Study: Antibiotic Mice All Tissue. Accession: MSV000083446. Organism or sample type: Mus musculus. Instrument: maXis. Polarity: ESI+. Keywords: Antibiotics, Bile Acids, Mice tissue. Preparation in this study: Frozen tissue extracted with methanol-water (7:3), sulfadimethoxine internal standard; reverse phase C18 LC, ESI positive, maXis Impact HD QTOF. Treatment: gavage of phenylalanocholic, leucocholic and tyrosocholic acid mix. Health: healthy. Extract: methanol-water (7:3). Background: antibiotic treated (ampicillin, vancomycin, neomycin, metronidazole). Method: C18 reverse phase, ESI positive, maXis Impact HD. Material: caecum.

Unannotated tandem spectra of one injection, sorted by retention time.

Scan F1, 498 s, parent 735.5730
strong (>30%): 184.0736 379.2826
medium (5-30%): 380.2847
weak (<5%): 185.0775 381.2840

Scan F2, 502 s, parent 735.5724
strong (>30%): 184.0733
medium (5-30%): 379.2806 380.2869
weak (<5%): 89.0597 111.1215 344.1605 376.2401 378.3058 379.2261 407.1495

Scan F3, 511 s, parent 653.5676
strong (>30%): 337.2690 339.2856
medium (5-30%): 338.2724 340.2885
weak (<5%): 142.0514 185.1261 193.1238 334.2153 341.2937 651.4446

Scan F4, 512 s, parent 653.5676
strong (>30%): 337.2704 339.2849
medium (5-30%): 338.2757 340.2876
weak (<5%): 138.0975 167.1072 219.1390 337.1947 341.2946 511.4400

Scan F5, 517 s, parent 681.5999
strong (>30%): 339.2881 365.3025
medium (5-30%): 340.2887 363.2899 364.2880 366.3071
weak (<5%): 337.2682 339.2107 365.2102 367.3046

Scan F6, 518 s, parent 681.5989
strong (>30%): 339.2855 363.2856 365.3015
medium (5-30%): 337.2657 340.2904 364.2905 366.3040
weak (<5%): 341.2985 366.2376 367.2975

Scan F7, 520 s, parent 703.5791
strong (>30%): 363.2855 365.3014
medium (5-30%): 184.0737 364.2895 366.3044
weak (<5%): 185.0760 307.2774 363.2159 364.2498 365.2242

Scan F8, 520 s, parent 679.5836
strong (>30%): 339.2857 363.2860 365.2997
medium (5-30%): 110.1059 335.2574 337.2722 340.2889 363.2227 364.2905 366.3048

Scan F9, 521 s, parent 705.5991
strong (>30%): 363.2868 365.3018
medium (5-30%): 184.0731 364.2891 366.3043
weak (<5%): 367.3070

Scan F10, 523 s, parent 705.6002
strong (>30%): 363.2857 365.3019
medium (5-30%): 184.0735 364.2896 366.3070
weak (<5%): 367.3105

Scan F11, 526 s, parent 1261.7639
strong (>30%): 366.1409
medium (5-30%): 186.0752 204.0878 367.1421
weak (<5%): 205.0956 326.2916 368.1448 528.1917 572.5360 582.3589

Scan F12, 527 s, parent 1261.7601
strong (>30%): 366.1389
medium (5-30%): 186.0768 204.0845 367.1382
weak (<5%): 133.0761 205.0639 280.0962 368.1411 528.1656 573.5231

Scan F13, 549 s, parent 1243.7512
strong (>30%): 366.1399
medium (5-30%): 168.0374 204.0863 367.1153 367.1440
weak (<5%): 144.0670 263.1960

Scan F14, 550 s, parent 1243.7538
strong (>30%): 366.1367
medium (5-30%): 138.0538 204.0863 367.1347
weak (<5%): 126.0547 804.5060

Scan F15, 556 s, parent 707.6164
strong (>30%): 184.0747 365.3030 367.3190
medium (5-30%): 366.3069
weak (<5%): 141.0728 320.1466 355.2247 368.3280 403.2254 413.3584

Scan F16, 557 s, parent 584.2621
strong (>30%): 286.1306 299.1382
medium (5-30%): 227.1176 271.1070 287.1330 300.1415
weak (<5%): 269.1036 271.1441 297.1234 584.2628

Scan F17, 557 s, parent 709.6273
strong (>30%): 365.3018 366.3068 367.3166
medium (5-30%): 184.0729 365.2499 367.2699 368.3220
weak (<5%): 369.3369 707.4669 707.5264

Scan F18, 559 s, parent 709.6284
strong (>30%): 365.3020 367.3187
medium (5-30%): 366.3062 368.3218
weak (<5%): 132.1020 156.0717 184.0731 185.0748 287.2086 367.2470

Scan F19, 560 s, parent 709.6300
strong (>30%): 365.3031 367.3183
medium (5-30%): 184.0724 368.3237
weak (<5%): 132.1022 324.3285 366.3070 367.2343 369.3180 559.4765

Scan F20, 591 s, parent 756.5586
strong (>30%): 184.0719 756.5560
weak (<5%): 120.0964 141.0579 203.1207 279.2325 754.5734

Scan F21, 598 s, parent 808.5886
strong (>30%): 184.0726
medium (5-30%): 146.9833 164.1065 274.1486 299.1360 300.1358
weak (<5%): 183.2194 301.1427

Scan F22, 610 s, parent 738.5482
strong (>30%): 738.5517
medium (5-30%): 121.1098 135.0794 165.1276 167.0549 184.0710 190.9004 259.2049 359.0249 360.0211

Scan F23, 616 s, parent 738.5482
strong (>30%): 738.5407
medium (5-30%): 184.0671
weak (<5%): 125.0925 132.1038 199.1508 201.0976 209.0725 312.8357 573.5188 736.5406

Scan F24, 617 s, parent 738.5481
strong (>30%): 738.5462
medium (5-30%): 184.0734
weak (<5%): 95.0867 97.1005 129.1080 233.0636 249.1604 307.1428 469.3431 484.3283

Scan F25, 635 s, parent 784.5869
strong (>30%): 184.0751
medium (5-30%): 146.9828 187.0388 255.1148 279.2298 362.3024 405.3171 642.4802 722.5426 780.5882

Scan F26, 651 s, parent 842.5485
strong (>30%): 784.5896 785.5952
medium (5-30%): 157.1232 558.4901 617.4467 618.4576 671.5197 717.3719 786.5963 840.5046

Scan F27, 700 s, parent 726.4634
strong (>30%): 685.4344 686.4417
medium (5-30%): 687.4442
weak (<5%): 132.9850 193.0760 216.9276 551.3266 552.3440 609.4930 688.4634

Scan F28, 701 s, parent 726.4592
strong (>30%): 685.4336 686.4401
medium (5-30%): 687.4361
weak (<5%): 135.0020 140.0679 358.0678 495.2618 551.3298 685.3140 688.4290

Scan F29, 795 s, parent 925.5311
strong (>30%): 337.2728
medium (5-30%): 338.2757 339.2865
weak (<5%): 184.0695 211.8758 263.2384 290.9939 337.1735 473.2643 923.4971
